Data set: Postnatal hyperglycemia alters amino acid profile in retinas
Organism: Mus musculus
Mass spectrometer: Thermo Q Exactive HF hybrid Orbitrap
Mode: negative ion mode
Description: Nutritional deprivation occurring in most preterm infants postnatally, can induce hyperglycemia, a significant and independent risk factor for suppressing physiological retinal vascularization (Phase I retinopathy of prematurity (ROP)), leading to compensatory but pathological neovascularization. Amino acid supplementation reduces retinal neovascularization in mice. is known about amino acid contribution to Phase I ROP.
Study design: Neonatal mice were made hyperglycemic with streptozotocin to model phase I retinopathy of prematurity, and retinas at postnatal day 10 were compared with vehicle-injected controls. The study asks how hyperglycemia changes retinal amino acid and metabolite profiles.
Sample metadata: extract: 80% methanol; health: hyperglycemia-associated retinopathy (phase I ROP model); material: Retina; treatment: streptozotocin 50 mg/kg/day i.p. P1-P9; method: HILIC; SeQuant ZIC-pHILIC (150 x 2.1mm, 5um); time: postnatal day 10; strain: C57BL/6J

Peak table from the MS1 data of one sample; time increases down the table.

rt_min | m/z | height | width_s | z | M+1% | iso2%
1.39 | 141.0195 | 1.7e4 | 13 | - | - | -
1.39 | 254.1042 | 1.7e4 | 22 | - | - | -
1.44 | 106.0600 | 7.2e4 | 6 | - | - | -
1.46 | 106.0202 | 1.2e5 | 8 | - | - | -
1.46 | 107.0150 | 3.8e4 | 21 | - | - | -
1.46 | 139.0614 | 2.8e4 | 152 | - | - | -
1.49 | 165.0771 | 1.1e5 | 178 | - | - | -
1.49 | 96.0556 | 1.1e5 | 148 | - | - | -
1.49 | 133.0395 | 6.0e4 | 25 | - | - | -
1.49 | 164.0567 | 4.5e4 | 164 | - | - | -
1.49 | 119.0351 | 4.3e4 | 22 | - | - | -
1.49 | 142.0399 | 4.1e4 | 95 | - | - | -
1.49 | 191.0565 | 3.8e4 | 75 | - | - | -
1.49 | 117.0445 | 3.2e4 | 11 | - | - | -
1.49 | 179.0928 | 2.8e4 | 150 | - | - | -
1.49 | 203.0566 | 2.0e4 | 23 | - | - | -
1.60 | 106.0199 | 8.2e4 | 18 | - | - | -
1.70 | 122.9664 | 1.1e5 | 125 | - | - | -
1.72 | 121.0283 | 3.9e4 | 41 | - | - | -
1.72 | 312.0109 | 2.6e4 | 85 | - | - | -
1.72 | 154.9462 | 2.5e4 | 127 | - | - | -
1.72 | 222.9142 | 1.9e4 | 86 | - | - | -
1.74 | 156.9420 | 2.8e4 | 102 | - | - | -
1.74 | 220.9356 | 2.5e4 | 112 | - | - | -
1.76 | 106.0592 | 1.0e5 | 21 | - | - | -
1.76 | 107.0550 | 3.9e4 | 44 | - | - | -
1.79 | 119.0351 | 3.4e4 | 7 | - | - | -
1.79 | 174.0411 | 1.8e4 | 82 | - | - | -
1.81 | 82.0287 | 1.3e5 | 110 | - | - | -
1.81 | 125.0708 | 3.1e4 | 63 | - | - | -
1.81 | 67.0289 | 2.7e4 | 11 | - | - | -
1.81 | 270.1106 | 2.5e4 | 22 | - | - | -
1.81 | 215.0679 | 2.4e4 | 12 | - | - | -
1.81 | 93.0447 | 2.1e4 | 84 | - | - | -
1.81 | 186.0412 | 2.0e4 | 9 | - | - | -
1.81 | 79.0290 | 1.9e4 | 55 | - | - | -
1.81 | 176.0649 | 1.9e4 | 134 | - | - | -
1.81 | 246.0991 | 1.7e4 | 26 | - | - | -
1.81 | 125.0538 | 1.7e4 | 122 | - | - | -
1.81 | 165.0406 | 1.6e4 | 16 | - | - | -
1.81 | 305.1267 | 1.6e4 | 47 | - | - | -
1.83 | 334.8960 | 4.2e4 | 127 | - | - | -
1.83 | 244.9052 | 2.6e4 | 85 | - | - | -
1.83 | 320.8951 | 2.5e4 | 112 | - | - | -
1.83 | 140.9770 | 2.5e4 | 34 | - | - | -
1.85 | 144.9743 | 1.5e5 | 135 | - | - | -
1.85 | 174.0663 | 6.3e4 | 72 | - | - | -
1.85 | 184.9670 | 6.0e4 | 31 | - | - | -
1.85 | 250.0362 | 2.8e4 | 116 | - | - | -
1.85 | 215.1043 | 2.5e4 | 119 | - | - | -
1.85 | 147.0552 | 2.4e4 | 69 | - | - | -
1.85 | 206.9491 | 2.3e4 | 26 | - | - | -
1.85 | 245.1150 | 2.1e4 | 33 | - | - | -
1.85 | 185.0460 | 1.9e4 | 59 | - | - | -
1.87 | 156.9420 | 2.7e4 | 27 | - | - | -
1.87 | 258.9206 | 2.6e4 | 113 | - | - | -
1.87 | 134.9719 | 2.5e4 | 125 | - | - | -
1.92 | 90.9702 | 3.8e4 | 133 | - | - | -
1.92 | 235.9529 | 1.6e4 | 41 | - | - | -
1.94 | 93.0177 | 3.7e4 | 16 | - | - | -
1.96 | 106.0599 | 1.0e5 | 29 | - | - | -
1.96 | 123.0664 | 3.9e4 | 133 | - | - | -
1.96 | 143.0352 | 3.5e4 | 20 | - | - | -
1.99 | 119.0351 | 2.9e4 | 26 | - | - | -
1.99 | 122.0541 | 1.8e4 | 57 | - | - | -
2.01 | 106.0203 | 1.0e5 | 22 | - | - | -
2.03 | 272.0184 | 2.6e4 | 128 | - | - | -
2.03 | 192.0881 | 2.6e4 | 161 | - | - | -
2.03 | 72.0079 | 1.9e4 | 99 | - | - | -
2.08 | 173.9565 | 1.9e4 | 128 | - | - | -
2.10 | 107.0151 | 3.6e4 | 27 | - | - | -
2.10 | 91.0052 | 1.6e4 | 85 | - | - | -
2.26 | 170.9958 | 2.9e4 | 136 | - | - | -
2.26 | 94.9961 | 1.6e4 | 53 | - | - | -
2.28 | 160.0618 | 9.9e4 | 148 | - | - | -
2.28 | 181.0721 | 2.2e4 | 139 | - | - | -
2.35 | 121.0283 | 3.4e4 | 11 | - | - | -
2.37 | 106.0198 | 9.5e4 | 17 | - | - | -
2.37 | 857.5198 | 6.3e4 | 18 | 1 | 54 | -
2.37 | 788.5467 | 2.2e4 | 9 | - | - | -
2.37 | 882.5295 | 2.2e4 | 15 | - | - | -
2.37 | 906.5303 | 1.8e4 | 10 | 1 | 84 | -
2.39 | 416.7607 | 9.7e4 | 13 | 2 | 48 | -
2.39 | 747.5185 | 8.9e4 | 14 | 1 | 41 | 20
2.39 | 883.5355 | 5.9e4 | 14 | 1 | 45 | -
2.39 | 810.5305 | 3.9e4 | 14 | 1 | 53 | -
2.39 | 701.5138 | 2.6e4 | 10 | - | - | -
2.39 | 220.0833 | 2.5e4 | 138 | - | - | -
2.39 | 908.5457 | 2.0e4 | 9 | - | - | -
2.39 | 248.9728 | 1.6e4 | 150 | - | - | -
2.42 | 766.5413 | 6.8e4 | 16 | 1 | 58 | -
2.42 | 774.5457 | 4.4e4 | 15 | 1 | 45 | -
2.42 | 404.7604 | 2.2e4 | 15 | - | - | -
2.42 | 438.7449 | 2.2e4 | 8 | 2 | 55 | -
2.42 | 673.4821 | 2.1e4 | 18 | - | - | -
2.46 | 762.5090 | 1.6e5 | 20 | 1 | 54 | 13
2.46 | 313.0782 | 1.6e5 | 14 | - | - | -
2.46 | 746.5143 | 1.0e5 | 21 | - | - | -
2.46 | 223.0277 | 6.9e4 | 16 | - | - | -
2.46 | 564.5365 | 6.5e4 | 12 | 1 | 32 | -
2.46 | 878.4995 | 6.1e4 | 16 | 1 | 54 | -
2.46 | 92.0205 | 6.0e4 | 189 | - | - | -
2.46 | 116.9333 | 5.9e4 | 187 | - | - | -
2.46 | 870.5882 | 5.1e4 | 26 | 1 | 78 | -
2.46 | 788.5246 | 4.9e4 | 17 | 1 | 53 | -
2.46 | 772.5299 | 4.7e4 | 21 | 1 | 51 | -
2.46 | 240.0586 | 4.6e4 | 14 | - | - | -
2.46 | 846.5882 | 3.4e4 | 25 | 1 | 54 | -
2.46 | 314.0776 | 2.9e4 | 12 | - | - | -
2.46 | 241.0559 | 2.7e4 | 22 | - | - | -
2.46 | 744.5561 | 2.1e4 | 10 | - | - | -
2.46 | 149.0084 | 2.0e4 | 13 | - | - | -
2.48 | 146.0712 | 1.5e5 | 135 | - | - | -
2.48 | 213.0887 | 1.4e5 | 164 | 1 | 11 | 18
2.48 | 144.0556 | 1.4e5 | 97 | - | - | -
2.48 | 225.0888 | 1.3e5 | 97 | - | - | -
2.48 | 216.0883 | 1.3e5 | 98 | - | - | -
2.48 | 161.0822 | 1.2e5 | 135 | - | - | -
2.48 | 766.5235 | 1.2e5 | 26 | - | - | -
2.48 | 866.5567 | 1.2e5 | 26 | 1 | 65 | -
2.48 | 200.0933 | 1.1e5 | 133 | - | - | -
2.48 | 158.0461 | 1.1e5 | 72 | - | - | -
2.48 | 162.0774 | 1.1e5 | 149 | - | - | -
2.48 | 184.0619 | 1.0e5 | 61 | - | - | -
2.48 | 204.0882 | 1.0e5 | 135 | - | - | -
2.48 | 191.0929 | 9.8e4 | 152 | - | - | -
2.48 | 536.5050 | 9.1e4 | 11 | 1 | 34 | -
2.48 | 373.1689 | 9.0e4 | 13 | 1 | 25 | -
2.48 | 185.0824 | 9.0e4 | 30 | - | - | -
2.48 | 160.0505 | 9.0e4 | 66 | - | - | -
2.48 | 894.5882 | 8.5e4 | 20 | 1 | 50 | -
2.48 | 117.0195 | 8.3e4 | 24 | - | - | -
2.48 | 230.1041 | 7.9e4 | 30 | - | - | -
2.48 | 211.0730 | 7.8e4 | 44 | - | - | -
2.48 | 203.0930 | 7.7e4 | 77 | - | - | -
2.48 | 237.0889 | 7.2e4 | 31 | - | - | -
2.48 | 842.5563 | 7.1e4 | 25 | 1 | 55 | 28
2.48 | 151.0614 | 6.9e4 | 138 | - | - | -
2.48 | 199.0729 | 6.8e4 | 135 | - | - | -
2.48 | 146.0349 | 6.8e4 | 24 | - | - | -
2.48 | 201.0886 | 6.4e4 | 60 | - | - | -
2.48 | 229.0837 | 6.3e4 | 98 | - | - | -
2.48 | 818.5567 | 6.1e4 | 25 | 1 | 67 | -
2.48 | 239.1045 | 5.8e4 | 50 | - | - | -
2.48 | 218.1040 | 5.6e4 | 24 | - | - | -
2.48 | 848.6034 | 5.4e4 | 23 | 1 | 43 | -
2.48 | 93.0083 | 5.2e4 | 39 | - | - | -
2.48 | 227.1044 | 5.2e4 | 22 | - | - | -
2.48 | 176.0568 | 5.2e4 | 49 | - | - | -
2.48 | 108.0321 | 5.1e4 | 155 | - | - | -
2.48 | 187.0728 | 5.1e4 | 74 | - | - | -
2.48 | 387.1847 | 5.0e4 | 16 | - | - | -
2.48 | 176.0820 | 5.0e4 | 34 | - | - | -
2.48 | 241.0838 | 4.7e4 | 28 | - | - | -
2.48 | 200.0569 | 4.7e4 | 31 | - | - | -
2.48 | 125.8992 | 4.2e4 | 60 | - | - | -
2.48 | 193.0722 | 4.1e4 | 135 | - | - | -
2.48 | 170.0462 | 4.0e4 | 33 | - | - | -
2.48 | 205.0723 | 4.0e4 | 30 | - | - | -
2.48 | 223.0731 | 3.9e4 | 43 | - | - | -
2.48 | 147.0302 | 3.8e4 | 31 | - | - | -
2.48 | 226.0840 | 3.7e4 | 31 | - | - | -
2.48 | 722.5136 | 3.5e4 | 26 | - | - | -
2.48 | 401.2000 | 3.5e4 | 14 | - | - | -
2.48 | 149.0821 | 3.5e4 | 41 | - | - | -
2.48 | 123.0301 | 3.5e4 | 35 | - | - | -
2.48 | 251.1047 | 3.4e4 | 26 | - | - | -
2.48 | 159.0302 | 3.4e4 | 22 | - | - | -
2.48 | 562.5208 | 3.3e4 | 10 | - | - | -
2.48 | 240.0886 | 3.3e4 | 22 | - | - | -
2.48 | 122.0712 | 3.2e4 | 70 | - | - | -
2.48 | 148.0698 | 3.2e4 | 22 | - | - | -
2.48 | 119.0351 | 3.1e4 | 54 | - | - | -
2.48 | 151.0695 | 3.0e4 | 51 | - | - | -
2.48 | 166.0394 | 3.0e4 | 17 | - | - | -
2.48 | 938.5566 | 2.9e4 | 14 | - | - | -
2.48 | 172.0506 | 2.9e4 | 12 | - | - | -
2.48 | 92.0324 | 2.9e4 | 33 | - | - | -
2.48 | 269.1153 | 2.8e4 | 52 | - | - | -
2.48 | 266.1157 | 2.8e4 | 100 | - | - | -
2.48 | 160.0699 | 2.8e4 | 36 | - | - | -
2.48 | 179.0566 | 2.7e4 | 44 | - | - | -
2.48 | 264.1000 | 2.6e4 | 63 | - | - | -
2.48 | 219.0881 | 2.6e4 | 24 | - | - | -
2.48 | 254.1155 | 2.5e4 | 12 | - | - | -
2.48 | 315.0751 | 2.5e4 | 11 | - | - | -
2.48 | 152.0818 | 2.5e4 | 103 | - | - | -
2.48 | 256.0948 | 2.4e4 | 24 | - | - | -
2.48 | 337.1841 | 2.3e4 | 13 | - | - | -
2.48 | 355.2641 | 2.3e4 | 14 | - | - | -
2.48 | 239.1396 | 2.3e4 | 123 | - | - | -
2.48 | 253.1204 | 2.1e4 | 17 | - | - | -
2.48 | 195.0879 | 2.1e4 | 15 | - | - | -
2.48 | 178.0805 | 2.1e4 | 62 | - | - | -
2.48 | 120.0430 | 2.1e4 | 70 | - | - | -
2.48 | 227.0680 | 2.1e4 | 22 | - | - | -
2.48 | 93.0276 | 2.0e4 | 44 | - | - | -
2.48 | 834.5084 | 2.0e4 | 13 | - | - | -
2.48 | 167.0367 | 2.0e4 | 16 | - | - | -
2.48 | 750.5459 | 1.9e4 | 20 | - | - | -
2.48 | 279.1108 | 1.9e4 | 14 | - | - | -
2.48 | 183.0104 | 1.8e4 | 14 | - | - | -
2.48 | 249.0889 | 1.8e4 | 13 | - | - | -
2.48 | 259.0946 | 1.8e4 | 22 | - | - | -
2.48 | 738.5102 | 1.8e4 | 11 | - | - | -
2.48 | 119.0432 | 1.6e4 | 22 | - | - | -
2.52 | 202.0726 | 1.5e5 | 97 | - | - | -
2.52 | 210.0777 | 9.8e4 | 95 | - | - | -
2.52 | 212.0934 | 8.5e4 | 48 | - | - | -
2.52 | 148.0617 | 7.7e4 | 50 | - | - | -
2.52 | 201.0774 | 7.5e4 | 50 | - | - | -
2.52 | 243.0994 | 7.3e4 | 97 | - | - | -
2.52 | 119.0603 | 6.9e4 | 97 | - | - | -
2.52 | 252.0999 | 5.5e4 | 57 | - | - | -
2.52 | 255.0996 | 5.0e4 | 50 | - | - | -
2.52 | 143.0353 | 4.1e4 | 34 | - | - | -
2.52 | 331.2640 | 4.1e4 | 19 | - | - | -
2.52 | 217.0836 | 3.5e4 | 30 | - | - | -
2.52 | 242.1042 | 3.4e4 | 70 | - | - | -
2.52 | 359.1533 | 3.3e4 | 16 | - | - | -
2.52 | 224.0936 | 3.3e4 | 26 | - | - | -
2.52 | 180.0769 | 3.1e4 | 170 | - | - | -
2.52 | 141.0658 | 2.8e4 | 193 | - | - | -
2.52 | 226.0728 | 2.7e4 | 52 | - | - | -
2.52 | 197.0572 | 2.6e4 | 63 | - | - | -
2.52 | 357.2797 | 2.1e4 | 11 | - | - | -
2.52 | 213.0776 | 2.0e4 | 17 | - | - | -
2.52 | 268.0950 | 2.0e4 | 14 | - | - | -
2.52 | 278.1156 | 1.9e4 | 61 | - | - | -
2.52 | 241.1202 | 1.6e4 | 29 | - | - | -
2.55 | 265.1476 | 1.3e5 | 14 | 1 | 16 | -
2.55 | 106.0601 | 8.2e4 | 18 | - | - | -
2.55 | 329.2482 | 4.9e4 | 17 | - | - | -
2.55 | 323.1683 | 4.7e4 | 16 | - | - | -
2.55 | 107.0556 | 2.8e4 | 15 | - | - | -
2.55 | 311.0702 | 2.4e4 | 16 | - | - | -
2.55 | 250.0843 | 2.3e4 | 24 | - | - | -
2.55 | 307.2640 | 1.8e4 | 14 | - | - | -
2.58 | 309.1528 | 6.8e4 | 17 | - | - | -
2.58 | 283.1371 | 5.5e4 | 15 | - | - | -
2.58 | 277.2170 | 4.5e4 | 17 | - | - | -
2.58 | 250.1445 | 2.4e4 | 8 | - | - | -
2.60 | 283.1102 | 1.4e5 | 14 | 1 | 18 | -
2.60 | 295.1370 | 1.1e5 | 14 | - | - | -
2.60 | 305.2483 | 4.7e4 | 17 | - | - | -
2.60 | 301.2170 | 4.0e4 | 17 | - | - | -
2.60 | 107.0153 | 4.0e4 | 26 | - | - | -
2.60 | 319.1910 | 2.4e4 | 13 | - | - | -
2.60 | 327.1633 | 1.9e4 | 7 | - | - | -
2.63 | 297.2435 | 4.4e4 | 13 | - | - | -
2.63 | 345.2434 | 2.4e4 | 13 | - | - | -
2.66 | 298.2748 | 1.5e5 | 17 | 1 | 21 | -
2.66 | 295.2275 | 1.5e5 | 13 | 1 | 17 | -
2.66 | 225.1854 | 1.1e5 | 13 | 1 | 18 | -
2.66 | 277.1443 | 1.0e5 | 13 | 1 | 17 | -
2.66 | 249.1526 | 7.7e4 | 9 | - | - | -
2.66 | 548.2189 | 7.4e4 | 18 | 1 | 28 | -
2.66 | 281.1215 | 6.8e4 | 11 | - | - | -
2.66 | 295.1548 | 6.5e4 | 13 | - | - | -
2.66 | 239.1283 | 6.3e4 | 13 | - | - | -
2.66 | 447.1341 | 6.0e4 | 15 | - | - | -
2.66 | 436.2452 | 4.6e4 | 18 | - | - | -
2.66 | 767.5260 | 4.4e4 | 24 | - | - | -
2.66 | 279.1963 | 4.2e4 | 13 | - | - | -
2.66 | 253.1441 | 4.1e4 | 24 | - | - | -
2.66 | 293.2119 | 4.0e4 | 15 | - | - | -
2.66 | 247.1699 | 3.6e4 | 11 | - | - | -
2.66 | 319.2276 | 3.6e4 | 17 | - | - | -
2.66 | 125.8979 | 3.3e4 | 37 | - | - | -
2.66 | 251.2013 | 2.9e4 | 15 | - | - | -
2.66 | 449.1498 | 2.8e4 | 15 | - | - | -
2.66 | 764.5098 | 2.6e4 | 29 | - | - | -
2.66 | 205.1590 | 2.6e4 | 14 | - | - | -
2.66 | 241.2168 | 2.6e4 | 16 | - | - | -
2.66 | 97.0283 | 2.4e4 | 17 | - | - | -
2.66 | 235.1697 | 2.4e4 | 49 | - | - | -
2.66 | 373.0452 | 2.2e4 | 20 | - | - | -
2.66 | 291.1601 | 2.2e4 | 11 | - | - | -
2.66 | 299.2590 | 1.9e4 | 8 | - | - | -
2.66 | 390.2399 | 1.9e4 | 13 | - | - | -
2.68 | 249.1856 | 7.2e4 | 13 | - | - | -
2.68 | 319.1548 | 6.2e4 | 11 | - | - | -
2.68 | 239.1648 | 5.6e4 | 13 | - | - | -
2.68 | 269.2120 | 3.9e4 | 15 | - | - | -
2.68 | 132.8667 | 3.4e4 | 58 | - | - | -
2.68 | 293.0845 | 3.2e4 | 14 | - | - | -
2.68 | 207.1383 | 3.2e4 | 12 | - | - | -
2.68 | 207.0879 | 3.0e4 | 63 | - | - | -
2.68 | 385.1781 | 2.8e4 | 16 | - | - | -
2.68 | 206.0676 | 2.1e4 | 66 | - | - | -
2.68 | 238.0841 | 2.1e4 | 85 | - | - | -
2.68 | 243.1961 | 2.0e4 | 16 | - | - | -
2.68 | 203.0678 | 1.8e4 | 28 | - | - | -
2.68 | 96.0317 | 1.8e4 | 10 | - | - | -
2.68 | 355.1678 | 1.7e4 | 11 | - | - | -
2.71 | 209.1540 | 3.0e4 | 13 | - | - | -
2.71 | 134.8638 | 2.2e4 | 47 | - | - | -
2.71 | 269.1392 | 2.0e4 | 16 | - | - | -
2.71 | 119.0487 | 2.0e4 | 39 | - | - | -
2.71 | 267.1963 | 1.7e4 | 13 | - | - | -
2.73 | 197.1539 | 1.4e5 | 12 | 1 | 12 | -
2.73 | 220.1462 | 7.2e4 | 13 | - | - | -
2.73 | 215.1646 | 5.7e4 | 16 | - | - | -
2.73 | 249.1492 | 5.6e4 | 12 | - | - | -
2.73 | 307.1549 | 5.2e4 | 13 | - | - | -
2.73 | 213.1854 | 5.1e4 | 13 | - | - | -
2.73 | 241.1440 | 4.6e4 | 14 | - | - | -
2.73 | 315.2539 | 4.5e4 | 14 | - | - | -
2.73 | 93.0178 | 4.2e4 | 73 | - | - | -
2.73 | 233.1542 | 4.0e4 | 19 | - | - | -
2.73 | 568.2686 | 3.9e4 | 16 | 1 | 34 | -
2.73 | 241.1804 | 3.8e4 | 14 | - | - | -
2.73 | 321.1704 | 3.6e4 | 14 | - | - | -
2.73 | 524.2990 | 3.0e4 | 17 | - | - | -
2.73 | 271.2277 | 3.0e4 | 14 | - | - | -
2.73 | 244.1372 | 2.7e4 | 9 | - | - | -
2.73 | 71.0126 | 2.7e4 | 52 | - | - | -
2.73 | 305.1392 | 2.5e4 | 9 | - | - | -
2.73 | 195.1382 | 2.2e4 | 14 | - | - | -
2.73 | 313.2383 | 2.1e4 | 12 | - | - | -
2.73 | 429.1552 | 2.1e4 | 14 | - | - | -
2.73 | 325.1656 | 2.1e4 | 14 | - | - | -
2.73 | 201.1488 | 2.0e4 | 13 | - | - | -
2.73 | 255.1592 | 2.0e4 | 17 | - | - | -
2.73 | 361.2383 | 1.9e4 | 11 | - | - | -
2.73 | 356.1713 | 1.9e4 | 7 | - | - | -
2.73 | 716.5245 | 1.8e4 | 32 | - | - | -
2.73 | 237.1491 | 1.7e4 | 11 | - | - | -
2.73 | 183.0514 | 1.6e4 | 34 | - | - | -
2.76 | 215.9699 | 9.4e4 | 11 | - | - | -
2.76 | 211.1332 | 3.3e4 | 17 | - | - | -
2.76 | 217.9669 | 3.1e4 | 9 | - | - | -
2.76 | 183.1382 | 2.9e4 | 12 | - | - | -
2.76 | 223.1333 | 2.7e4 | 16 | - | - | -
2.76 | 213.1424 | 2.2e4 | 11 | - | - | -
2.76 | 506.2081 | 2.1e4 | 11 | - | - | -
2.76 | 446.1820 | 2.0e4 | 11 | - | - | -
2.76 | 582.3418 | 1.8e4 | 18 | - | - | -
2.76 | 248.9728 | 1.6e4 | 34 | - | - | -
2.79 | 116.9274 | 4.0e4 | 42 | - | - | -
2.81 | 225.1490 | 1.8e4 | 22 | - | - | -
2.83 | 480.3096 | 9.7e4 | 20 | 1 | 25 | -
2.83 | 230.9963 | 9.7e4 | 9 | - | - | -
2.83 | 187.1330 | 8.4e4 | 13 | - | - | -
2.83 | 500.2785 | 7.2e4 | 17 | 1 | 26 | -
2.83 | 169.1224 | 5.5e4 | 13 | - | - | -
2.83 | 213.1489 | 4.7e4 | 14 | - | - | -
2.83 | 121.0283 | 3.7e4 | 28 | - | - | -
2.83 | 298.1445 | 3.6e4 | 14 | - | - | -
2.83 | 351.2175 | 3.4e4 | 14 | - | - | -
2.83 | 196.0243 | 3.3e4 | 11 | - | - | -
2.83 | 201.1124 | 3.1e4 | 32 | - | - | -
2.83 | 478.2939 | 2.7e4 | 18 | - | - | -
2.83 | 291.1236 | 2.6e4 | 11 | - | - | -
2.83 | 599.3209 | 2.5e4 | 17 | - | - | -
2.83 | 436.2832 | 2.3e4 | 21 | - | - | -
2.83 | 619.2893 | 2.3e4 | 13 | - | - | -
2.83 | 315.1964 | 2.0e4 | 14 | - | - | -
2.83 | 464.3145 | 1.9e4 | 14 | - | - | -
2.83 | 209.1176 | 1.8e4 | 12 | - | - | -
2.86 | 329.1902 | 6.0e4 | 9 | - | - | -
2.86 | 227.0706 | 5.9e4 | 9 | - | - | -
2.86 | 270.1166 | 3.5e4 | 8 | - | - | -
2.86 | 452.2781 | 3.4e4 | 21 | 1 | 25 | -
2.86 | 277.1079 | 2.3e4 | 9 | - | - | -
2.86 | 311.1860 | 2.1e4 | 14 | - | - | -
2.86 | 257.9671 | 1.8e4 | 19 | - | - | -
2.86 | 229.1439 | 1.8e4 | 19 | - | - | -
2.86 | 584.3580 | 1.7e4 | 18 | - | - | -
2.89 | 155.1067 | 5.5e4 | 12 | - | - | -
2.89 | 166.0394 | 3.4e4 | 11 | - | - | -
2.89 | 153.0910 | 2.4e4 | 11 | - | - | -
2.89 | 133.0115 | 1.7e4 | 8 | - | - | -
2.89 | 149.0084 | 1.6e4 | 8 | - | - | -
2.89 | 191.1068 | 1.6e4 | 18 | - | - | -
2.92 | 94.9958 | 1.6e5 | 11 | - | - | -
2.92 | 223.1809 | 8.9e4 | 15 | 1 | 14 | -
2.92 | 556.3259 | 5.3e4 | 21 | - | - | -
2.92 | 153.0178 | 2.9e4 | 8 | - | - | -
2.92 | 179.0566 | 2.3e4 | 19 | - | - | -
2.92 | 163.1117 | 2.2e4 | 15 | - | - | -
2.92 | 249.1702 | 1.8e4 | 8 | - | - | -
2.92 | 206.0675 | 1.6e4 | 10 | - | - | -
2.94 | 106.0203 | 8.8e4 | 11 | - | - | -
2.94 | 221.0813 | 6.6e4 | 11 | - | - | -
2.94 | 177.0911 | 3.6e4 | 12 | - | - | -
2.94 | 155.0135 | 2.2e4 | 8 | - | - | -
2.94 | 199.1332 | 2.2e4 | 17 | - | - | -
2.94 | 167.0367 | 1.7e4 | 8 | - | - | -
2.97 | 173.1173 | 6.1e4 | 15 | - | - | -
2.97 | 256.1008 | 3.7e4 | 19 | - | - | -
2.97 | 305.1180 | 2.4e4 | 14 | - | - | -
2.97 | 226.9939 | 2.2e4 | 12 | - | - | -
3.00 | 106.0198 | 8.7e4 | 15 | - | - | -
3.00 | 263.0923 | 1.7e4 | 7 | - | - | -
3.00 | 131.0432 | 1.7e4 | 20 | - | - | -
3.02 | 211.1444 | 1.3e5 | 12 | 1 | 12 | -
3.02 | 198.0698 | 2.4e4 | 10 | - | - | -
3.02 | 156.0590 | 1.9e4 | 7 | - | - | -
3.02 | 99.0440 | 1.6e4 | 26 | - | - | -
